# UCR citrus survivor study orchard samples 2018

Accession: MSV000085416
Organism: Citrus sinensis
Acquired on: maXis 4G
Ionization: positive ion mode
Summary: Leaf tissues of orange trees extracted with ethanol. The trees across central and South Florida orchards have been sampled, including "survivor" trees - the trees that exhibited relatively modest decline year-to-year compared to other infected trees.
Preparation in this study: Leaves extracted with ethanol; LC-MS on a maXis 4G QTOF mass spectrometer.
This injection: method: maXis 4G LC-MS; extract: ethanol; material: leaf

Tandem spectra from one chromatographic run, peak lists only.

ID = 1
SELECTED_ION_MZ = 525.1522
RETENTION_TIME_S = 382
Peak m/z	rel_int [%]
253.0480	8
265.0839	42
267.0627	18
281.0787	100
282.0822	13
283.0928	6
295.0938	7
299.0888	15
523.1743	17
525.1517	57
$$$$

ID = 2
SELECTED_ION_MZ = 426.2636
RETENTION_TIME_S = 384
Peak m/z	rel_int [%]
107.0497	5
121.0280	75
122.0313	6
164.0712	6
180.0646	19
264.1213	9
392.1255	7
401.1305	5
424.2021	11
426.2627	100
$$$$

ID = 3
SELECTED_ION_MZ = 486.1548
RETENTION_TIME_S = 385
Peak m/z	rel_int [%]
189.0546	87
203.0704	33
229.0862	30
242.0801	24
243.1014	100
245.0810	32
259.0951	99
273.0626	30
281.1176	26
486.1555	26
$$$$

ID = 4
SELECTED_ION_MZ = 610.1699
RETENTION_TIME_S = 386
Peak m/z	rel_int [%]
272.0544	23
273.0610	12
292.0996	9
310.1073	32
338.1047	36
349.1434	26
350.1442	10
356.1477	16
607.3975	9
610.1698	100
$$$$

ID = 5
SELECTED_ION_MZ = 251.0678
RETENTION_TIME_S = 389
Peak m/z	rel_int [%]
97.0998	7
121.1026	7
141.0970	9
171.0804	8
180.1470	7
195.0571	9
199.0738	8
208.1307	10
235.1373	7
251.0681	100
$$$$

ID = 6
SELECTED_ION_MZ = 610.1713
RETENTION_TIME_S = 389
Peak m/z	rel_int [%]
203.0322	23
219.0644	18
244.0606	26
272.0546	45
273.0640	24
274.0694	15
281.0785	68
338.1082	27
351.1220	59
610.1713	100
$$$$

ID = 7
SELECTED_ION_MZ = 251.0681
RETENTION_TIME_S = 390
Peak m/z	rel_int [%]
91.0520	9
93.0713	15
95.0813	10
105.0709	14
145.0980	8
155.0839	8
158.0323	12
177.1710	16
204.0353	9
251.0677	100
$$$$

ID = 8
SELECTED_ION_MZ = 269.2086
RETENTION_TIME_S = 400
Peak m/z	rel_int [%]
121.0993	2
147.0451	2
155.0792	2
163.0749	1
167.0818	23
168.0857	4
189.0561	2
229.0900	2
249.0848	1
269.2093	100
$$$$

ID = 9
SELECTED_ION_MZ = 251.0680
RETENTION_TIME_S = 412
Peak m/z	rel_int [%]
107.0484	7
121.0677	8
121.1026	13
123.1193	7
149.1419	7
183.0511	7
195.0544	10
197.1303	8
205.2000	7
251.0682	100
$$$$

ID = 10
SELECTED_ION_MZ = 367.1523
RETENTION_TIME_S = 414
Peak m/z	rel_int [%]
159.0417	2
173.0513	2
243.1035	2
264.0677	2
265.0851	29
266.0797	2
267.0900	2
277.1382	2
365.1774	4
367.1523	100
$$$$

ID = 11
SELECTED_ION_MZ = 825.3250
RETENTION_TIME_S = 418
Peak m/z	rel_int [%]
265.0821	14
335.1281	7
355.1492	8
493.1613	100
494.1662	34
495.1669	8
509.3235	40
510.3277	19
511.3365	6
513.3547	11
$$$$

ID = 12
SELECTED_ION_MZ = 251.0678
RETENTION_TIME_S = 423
Peak m/z	rel_int [%]
107.0469	9
134.0398	8
147.1174	7
160.1144	6
177.0436	12
195.0648	13
214.1322	6
236.0814	6
239.0958	6
251.0707	100
$$$$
